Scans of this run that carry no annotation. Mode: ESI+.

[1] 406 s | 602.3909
104.1068|100.0 111.0378|2.8 112.0794|2.8 114.9547|2.8 133.0858|3.8 142.9102|2.7 164.8974|2.7 205.0414|2.7 220.7780|2.9 221.0052|4.7 266.0627|5.1 339.6635|2.9 483.2480|43.6 485.2531|5.4 486.2826|11.5 495.9492|2.8 499.1788|6.4 502.3329|5.4 532.9955|3.2 542.3197|12.7 584.3196|3.3

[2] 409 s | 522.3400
184.0331|29.8 185.0048|9.9 186.0240|2.8 502.5158|3.0 503.3357|100.0 504.2628|47.2

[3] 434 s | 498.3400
104.1068|4.8 184.0732|100.0 185.0769|42.9 186.0777|33.5 480.3329|3.0 498.3469|2.6

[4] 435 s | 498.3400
184.0121|100.0 185.0057|39.4 186.0432|22.1 478.3179|3.8 479.3174|55.4 480.2961|91.2

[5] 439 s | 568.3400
104.1068|38.4 146.9818|6.1 509.2633|100.0 568.3367|14.1

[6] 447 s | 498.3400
104.1068|37.2 105.1100|10.7 184.0732|100.0 185.0769|33.6 186.0776|15.4 479.3321|5.0 480.3352|6.0 498.3460|14.9

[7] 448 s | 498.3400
105.1399|3.0 184.0933|31.0 185.0410|10.4 479.3717|100.0 480.2233|22.7

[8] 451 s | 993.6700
104.1068|61.8 105.1100|10.7 124.9998|2.1 184.0733|100.0 185.0770|19.1 186.0778|7.0 258.1099|2.9 478.3291|7.7 479.3324|11.6 480.3353|7.1 496.3399|43.9 497.3430|65.8 498.3455|45.1

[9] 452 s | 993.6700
478.3214|12.4 479.3230|16.6 480.3305|9.5 496.4011|72.9 497.3474|100.0 498.2968|56.3 510.3336|4.7 511.3389|7.1 512.3296|3.7 599.4564|17.4 600.4437|31.2 601.4239|22.9

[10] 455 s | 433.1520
159.0222|3.5 215.1372|11.4 223.0511|10.3 227.0213|2.1 245.0135|13.0 271.2100|8.5 279.0888|31.6 321.0064|39.1 335.1537|51.9 377.0897|100.0 415.3530|14.5

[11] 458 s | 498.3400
104.1068|46.0 105.1100|14.2 184.0733|100.0 185.0770|43.7 186.0778|27.8 480.3360|10.2 498.3462|27.4

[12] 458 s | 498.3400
104.1118|10.4 184.1145|36.0 185.0962|12.6 186.0773|4.4 478.5516|4.1 479.3979|100.0 480.3784|65.4

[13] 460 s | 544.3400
104.1068|42.5 146.9819|4.4 339.2895|2.6 485.2637|100.0 486.2650|2.6 544.3372|20.0

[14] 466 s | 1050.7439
104.1068|59.0 184.0733|100.0 258.1101|2.9 504.3445|10.6 511.3884|10.0 522.3552|63.4 529.3988|62.6

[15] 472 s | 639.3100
337.0234|2.7 338.0264|3.2 339.0285|2.1 393.0858|4.3 394.0894|7.5 395.0912|6.5 471.1236|2.5 525.1780|2.3 526.1829|13.7 527.1857|27.5 582.2455|20.2 583.2485|100.0 639.3102|14.4

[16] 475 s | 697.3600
425.0776|4.9 573.2740|3.6 594.2729|6.2 595.9864|4.4 599.5157|3.2 615.1345|2.6 621.4861|2.7 637.2859|100.0 638.4052|20.0 639.3363|2.4 640.3307|2.0 649.6994|2.3 659.3041|99.4 660.2329|23.6 661.1818|10.1 667.0453|5.3 678.7296|4.1 679.4644|12.1 680.4283|6.0 681.2018|2.0 688.1708|9.2 688.9467|6.8

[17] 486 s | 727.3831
128.9533|5.9 184.0733|2.8 245.0938|2.3 313.1216|2.9 369.1819|34.7 370.1850|4.3 557.2067|17.4 558.2083|3.2 613.2680|82.4 614.2749|13.7 669.3301|100.0 670.3352|19.3 727.3826|5.9

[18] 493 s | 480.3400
104.0873|19.9 125.0001|2.5 180.9798|10.8 184.0643|4.7 240.0760|16.9 339.2641|32.4 419.2614|2.9 421.3169|4.3 422.1908|2.3 461.3997|4.0 462.2628|100.0 463.3784|4.7 471.7360|5.3 472.3665|2.4

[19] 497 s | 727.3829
128.9535|100.0 134.1366|5.6 229.9120|5.0 247.0348|5.7 269.9252|6.1 302.1327|5.2 369.1812|10.4 404.1319|4.9 425.1579|29.3 476.8792|6.6 501.1169|6.8 557.2067|8.2 613.2682|44.4 668.8353|6.1 669.3279|50.9 686.5809|5.8 727.3822|12.5

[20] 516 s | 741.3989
128.9537|34.6 148.1300|10.9 170.0556|21.0 219.1742|53.4 220.1779|20.9 226.8708|12.2 234.9286|11.5 303.1645|22.9 309.2795|30.1 310.2820|30.7 335.0194|11.2 369.1798|14.8 372.8577|13.9 467.9658|13.9 521.3291|25.0 522.3354|38.8 563.3588|11.7 627.2850|42.1 656.4268|100.0 659.9742|13.3 683.3564|54.9 683.4218|61.6

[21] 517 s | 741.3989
219.1202|4.7 309.2517|4.4 310.1684|6.5 521.3077|5.1 522.3773|12.0 523.4406|4.6 577.3275|2.3 585.6082|2.9 623.3312|2.3 637.4480|3.7 638.2586|5.4 656.4090|27.9 658.1031|2.6 659.3618|10.5 661.2054|2.4 681.3902|12.2 683.2803|100.0 687.9677|2.6 697.2162|9.4 705.4452|4.7 723.3511|8.5 724.4921|13.2

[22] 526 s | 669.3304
181.0262|16.5 189.0315|2.9 227.0468|2.8 245.0939|7.6 283.1095|11.6 297.1253|2.0 313.1201|29.2 339.1721|3.1 353.1873|2.7 369.1824|100.0 383.1982|3.1 501.1440|3.8 557.2064|55.2 613.2690|98.1 669.3307|44.8

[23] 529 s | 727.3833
184.0316|16.8 376.8545|20.6 393.0092|19.8 398.1110|17.2 449.1159|18.7 451.0344|23.7 543.6088|16.6 610.9433|24.1 624.2857|70.1 641.5360|30.3 642.3767|81.2 645.1572|54.9 655.9275|28.2 667.2031|100.0 668.2921|37.8 669.3879|81.8 683.4097|29.9 691.7618|23.3 701.0551|21.4 709.5192|20.4 710.4470|30.7 718.4399|21.9

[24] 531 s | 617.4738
335.2266|0.8 337.2028|29.5 338.2151|3.5 339.2512|19.9 340.2164|0.8 535.1827|1.2 557.3578|0.8 559.3436|1.3 599.4377|3.3 600.4357|1.4 617.4822|100.0

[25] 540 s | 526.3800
104.1068|40.4 105.1100|11.7 184.0733|100.0 185.0770|38.7 186.0779|26.6 199.1333|3.4 283.2636|4.2 343.3092|2.8 508.3671|12.3 526.3773|31.1

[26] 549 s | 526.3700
104.1068|41.0 105.1101|13.2 184.0733|100.0 185.0769|39.1 186.0777|31.4 343.3098|2.3 508.3662|11.4 526.3770|30.8

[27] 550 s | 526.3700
184.0392|32.8 185.0366|12.4 186.0516|6.7 506.4317|4.7 507.3979|59.0 508.3734|100.0

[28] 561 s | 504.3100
341.3050|4.4 443.2532|13.5 461.2636|100.0 504.3056|15.1

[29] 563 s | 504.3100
443.2157|100.0 461.2301|93.7 467.3639|3.6 485.5572|6.0 486.2927|20.0

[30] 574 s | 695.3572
365.0841|16.2 413.3615|11.3 415.1461|28.4 417.2840|9.6 425.2455|10.1 457.3695|9.4 591.9945|12.0 597.6990|16.0 607.3924|11.4 610.3277|28.5 613.3726|21.6 620.4254|14.8 621.5047|34.0 626.5707|8.7 629.5618|9.2 635.4033|35.7 637.3738|89.0 659.3847|38.7 676.6710|11.4 677.5500|100.0 678.5175|10.0 687.4573|18.3

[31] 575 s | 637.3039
307.0937|2.2 337.0354|13.2 355.3974|15.7 356.2822|7.3 357.2207|5.8 363.2052|2.3 393.1255|45.8 413.1094|4.9 449.2693|4.5 469.2295|8.9 502.8888|3.2 525.2643|14.5 552.3682|2.9 555.3427|3.1 579.3150|3.8 581.2906|100.0 582.3628|3.1 607.1978|3.1 619.5906|9.0 620.5457|3.0 628.9794|24.6 629.6419|4.4

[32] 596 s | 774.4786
371.2892|19.8 608.1329|23.7 627.4805|26.0 657.5465|19.4 663.4461|53.6 664.5555|24.8 671.2170|44.9 689.2557|100.0 690.1615|72.0 692.7699|85.7 693.5426|37.0 705.6905|20.8 713.8504|58.8 715.3435|54.8 716.7191|62.4 719.2560|18.1 729.9124|29.4 731.1484|25.3 755.0229|18.0 755.9483|24.8 756.7738|51.6 757.6564|21.0

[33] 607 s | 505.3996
265.2985|2.5 279.2048|2.9 333.2235|2.9 371.1778|7.7 385.1022|4.2 389.4565|2.6 393.3562|2.6 399.7379|2.7 403.4037|2.5 421.4291|2.9 423.1938|3.1 444.3658|4.7 445.3370|6.6 447.2482|7.1 451.4911|4.4 459.4524|8.6 461.0960|3.1 463.2560|4.3 469.3752|50.6 487.3598|100.0 488.1598|4.5 496.9877|73.6

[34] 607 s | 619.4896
128.9533|1.2 337.2350|2.1 338.2402|0.7 339.2503|30.1 341.2062|1.5 619.4905|100.0

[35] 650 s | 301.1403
125.1363|8.1 159.9392|23.9 163.1543|27.5 167.0212|7.1 203.1268|6.3 211.1147|10.0 228.0874|6.9 232.9459|7.2 237.1055|7.8 239.2831|10.4 240.2786|80.3 241.2681|10.1 242.0782|17.5 243.0774|14.5 244.2745|6.5 245.0897|26.7 254.1590|7.3 257.2281|19.5 273.2536|17.1 282.2851|11.6 283.1010|100.0 284.2393|73.8

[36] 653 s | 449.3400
99.1359|9.9 129.0180|12.7 141.1144|28.8 142.1234|32.4 143.0920|13.6 289.3257|25.0 290.1961|33.8 291.2363|39.1 309.2910|11.1 360.9719|9.7 364.0787|27.5 364.7261|49.0 367.3369|7.9 389.3125|15.9 391.1477|24.7 392.0390|9.9 413.3509|15.8 417.1969|9.1 431.3743|100.0 432.3085|15.9 438.4677|8.0 441.1029|9.1

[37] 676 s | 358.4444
130.9413|4.2 189.1915|2.0 213.2284|6.6 223.2110|2.1 232.2082|8.1 233.0010|11.9 234.2635|5.0 271.1682|9.6 276.3167|3.6 284.9934|3.2 298.1799|5.2 299.3745|9.3 300.2445|5.9 316.3226|4.9 339.9876|25.0 341.3189|27.7 358.4424|100.0

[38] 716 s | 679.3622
343.1323|13.4 344.1999|8.8 585.0819|9.1 594.2863|28.3 595.2094|9.9 597.1469|23.4 598.4038|11.9 612.2837|6.3 617.1787|10.4 618.2417|6.7 619.2982|31.5 620.4539|20.1 621.3964|56.4 622.1893|11.7 636.1638|6.3 643.5037|10.0 649.8714|7.9 654.2205|6.1 661.3094|81.6 662.4727|100.0 664.7375|12.4 671.1010|8.5

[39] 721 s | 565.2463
215.1503|4.4 241.1838|3.6 271.1836|11.4 279.0985|7.2 335.1700|18.7 453.1450|6.4 509.1901|100.0

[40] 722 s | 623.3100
147.1170|8.6 148.1203|4.6 189.1641|2.7 190.1676|2.5 223.0520|2.3 239.0471|3.1 244.9978|8.1 279.1145|2.0 295.1095|4.1 296.1130|3.8 321.0291|3.3 322.0332|2.1 377.0918|7.5 378.0952|7.6 433.1542|48.8 434.1579|70.5 435.1601|12.6 510.1884|2.6 566.2521|3.2 623.3165|100.0

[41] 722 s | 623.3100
271.2477|5.1 272.2610|6.5 279.1394|6.8 280.2050|5.0 295.1753|5.1 321.1021|5.8 335.2535|4.8 336.2448|7.0 351.2531|4.9 352.2405|6.8 377.1375|11.8 378.1509|11.6 433.2592|64.0 434.2151|100.0 435.1962|14.8 454.2093|8.1 509.2859|9.6 510.2726|28.2 511.2791|6.4 565.3465|8.1 566.3315|51.7 567.3149|17.5

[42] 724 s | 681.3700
309.3092|4.5 334.2983|4.6 388.4108|3.1 421.7796|3.2 500.6523|12.3 501.5344|7.7 518.6177|8.2 519.5964|4.4 541.1765|4.5 547.3489|5.1 561.5458|6.8 583.4135|3.0 599.1858|4.3 607.4686|8.0 617.5032|3.0 621.4465|20.2 622.4235|100.0 623.5433|4.7 653.3195|3.0 663.6894|11.8 671.3250|9.0 673.0566|31.6

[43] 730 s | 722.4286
291.2582|2.9 416.9496|4.4 424.3046|3.1 444.2028|2.9 579.6083|4.0 619.4043|5.8 637.3638|21.5 638.3163|12.5 639.5732|5.8 640.4922|10.4 641.3405|8.9 659.3665|4.8 662.4634|7.6 663.3729|13.9 664.1572|5.4 665.3563|11.6 672.5677|3.7 676.5505|3.2 686.8887|5.4 705.4585|100.0 714.1974|5.4 722.4255|24.0

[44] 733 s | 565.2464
215.0836|4.8 241.1661|4.0 271.1849|10.7 279.0102|7.8 335.1281|22.5 453.0780|8.2 507.1759|2.8 509.1266|100.0 547.2570|3.8 548.4050|3.0

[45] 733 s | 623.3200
128.9531|3.0 147.1166|5.6 148.1200|3.7 216.1467|2.2 223.0520|2.8 244.9970|5.7 271.2046|3.0 272.2090|4.4 273.2121|3.3 280.1182|2.7 295.1096|3.3 343.2226|8.7 377.0897|4.0 378.0948|5.3 433.1534|34.6 434.1572|53.2 435.1595|12.1 510.1893|2.7 511.1912|4.6 549.3847|5.3 566.2484|2.2 623.3171|100.0

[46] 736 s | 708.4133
343.8679|25.5 384.9135|10.9 464.4009|25.4 487.1023|11.1 504.1176|11.8 570.1440|13.6 572.6901|12.9 606.6049|15.4 611.3854|11.9 621.3748|52.2 623.3326|100.0 624.5094|18.0 626.4020|27.8 627.2821|34.6 640.8876|18.9 648.2818|35.8 650.4129|45.6 651.1697|17.0 665.1645|18.5 690.3369|24.2 691.4002|45.3 701.1945|10.5

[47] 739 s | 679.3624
169.0706|4.8 177.0979|4.9 324.0110|3.7 325.1898|3.6 353.1815|4.1 357.1129|4.4 385.1960|3.8 562.4487|3.7 573.4464|4.0 581.3596|4.9 594.0843|9.2 597.2579|14.8 611.1846|5.6 616.2746|4.4 618.8157|12.0 619.6102|21.2 621.1952|19.9 635.2645|4.0 640.2719|3.6 643.3779|8.8 661.4023|62.8 662.4904|100.0

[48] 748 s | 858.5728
542.4409|20.4 703.3792|29.8 713.0902|24.3 720.6322|65.2 726.9208|36.9 742.8140|31.4 747.4811|24.6 753.4089|21.3 755.8578|19.2 771.4984|34.4 773.2636|88.5 776.3184|39.6 777.4699|85.6 786.6068|31.7 791.1120|51.5 798.5538|37.4 799.3990|100.0 800.6876|21.8 801.4092|26.8 814.3077|42.3 815.3668|72.3 841.5181|43.3

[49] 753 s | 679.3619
256.1655|6.5 323.0717|5.8 397.2358|4.5 405.7786|5.3 499.3794|6.2 555.2826|9.0 560.4153|4.7 561.2704|4.5 593.6054|5.5 594.2928|16.8 595.1027|15.2 597.3815|59.3 611.1918|4.7 619.3746|62.2 621.5459|45.8 633.4470|6.1 634.6794|9.2 638.7874|11.9 646.6125|4.5 648.6832|7.4 661.3775|35.9 662.5165|100.0

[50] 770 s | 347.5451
122.9869|2.3 235.0454|4.6 241.1330|3.7 262.0421|3.4 263.0029|3.8 288.9846|3.2 290.1833|2.6 291.1187|100.0 292.2559|8.8 306.2199|3.7 315.2296|2.7 317.3916|2.1 329.2445|4.3 330.1951|2.4

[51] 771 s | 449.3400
129.0666|11.5 141.1745|51.9 142.1489|48.6 196.9149|10.1 289.1835|34.4 290.3100|35.4 291.2633|22.1 308.3407|18.3 364.0209|24.0 365.0463|11.2 367.0673|12.7 389.3270|26.6 390.3222|17.1 405.1372|15.2 413.2306|11.2 417.3546|10.2 420.9753|8.8 431.3736|100.0 433.1207|13.4 438.2806|11.8 440.4280|15.7 449.3405|13.8

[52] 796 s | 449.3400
99.0407|15.8 128.9604|10.7 143.1532|6.5 149.0937|11.3 276.0060|7.6 289.3404|13.5 290.2532|21.5 291.1759|31.6 296.9490|5.9 307.0655|10.8 309.2293|7.9 351.0875|10.7 366.9756|20.1 389.0692|11.0 390.2869|13.9 391.0989|10.1 408.4503|19.3 413.4508|14.0 431.3915|100.0 432.2234|15.6 433.2062|11.5 440.4392|25.4

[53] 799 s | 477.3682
128.8686|42.6 271.1605|10.9 301.2420|37.5 323.2473|9.8 326.7631|16.6 357.1736|25.0 365.1597|11.4 369.8970|9.8 375.9920|7.7 392.0326|15.7 393.0127|24.4 395.1879|22.9 410.1338|9.4 417.1942|25.7 418.4503|8.8 419.2019|35.0 420.3213|10.8 435.9861|10.5 459.4190|100.0 460.5152|44.8 461.4334|8.6 468.2416|12.4

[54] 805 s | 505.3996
329.2988|7.1 363.1677|2.8 393.2856|3.5 420.2530|4.4 421.1696|4.4 446.0673|2.7 447.2591|6.8 487.4005|8.5 488.4030|10.7 496.8246|100.0 497.4747|38.5

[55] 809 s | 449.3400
99.1377|24.7 128.9514|30.0 141.1612|88.4 142.1581|95.1 289.2923|28.1 290.2946|77.6 291.1938|55.4 294.2618|18.0 308.3032|66.3 361.1412|17.1 364.1507|35.1 367.1955|23.5 379.1517|25.7 381.0529|24.7 390.4547|53.5 391.1755|58.6 403.3125|19.6 413.3860|35.6 429.3507|20.3 431.2317|100.0 432.3942|75.0 438.3376|18.0

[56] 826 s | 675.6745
124.9998|2.8 184.0733|100.0 185.0769|29.8 186.0776|14.2 338.3414|6.1

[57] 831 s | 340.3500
112.1438|2.2 150.1866|2.6 164.1179|2.7 199.1629|2.5 213.1745|2.9 242.2474|2.7 256.2475|3.3 270.2534|2.4 303.2880|5.1 304.2715|7.2 305.2663|57.2 322.2682|11.6 323.2768|100.0

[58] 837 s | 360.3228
122.0980|35.9 129.0357|12.1 162.0823|8.8 193.0758|6.5 200.9932|9.7 209.0556|5.3 243.0362|8.9 244.1297|19.7 272.1551|6.2 274.8799|17.7 275.9424|21.3 300.8873|13.6 302.0574|4.6 302.9788|19.1 319.1833|19.0 319.9015|12.4 332.2914|10.5 333.1407|7.1 342.2084|48.6 343.1842|60.4 352.1131|5.7 360.3273|100.0

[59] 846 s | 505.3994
251.7761|2.4 329.3040|10.6 393.3216|2.4 422.8778|3.2 445.2267|6.2 447.2196|5.3 465.2148|2.8 487.4300|5.5 488.4304|3.2 493.3362|2.2 496.8763|100.0 497.4891|47.8

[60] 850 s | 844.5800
283.0141|20.8 402.4321|29.3 502.5582|76.8 509.3779|20.1 520.5881|89.5 568.2504|24.1 626.2086|56.6 643.5127|29.6 644.4808|33.6 672.7348|18.7 682.7011|66.1 728.8305|22.6 762.1644|32.3 763.1294|23.1 769.3547|33.8 784.4205|100.0 785.9053|36.3 787.4255|27.5 807.1791|30.9 824.1360|24.4 826.6223|43.5 827.9299|38.4

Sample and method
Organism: Homo sapiens
Acquired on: LTQ Velos ETD
Run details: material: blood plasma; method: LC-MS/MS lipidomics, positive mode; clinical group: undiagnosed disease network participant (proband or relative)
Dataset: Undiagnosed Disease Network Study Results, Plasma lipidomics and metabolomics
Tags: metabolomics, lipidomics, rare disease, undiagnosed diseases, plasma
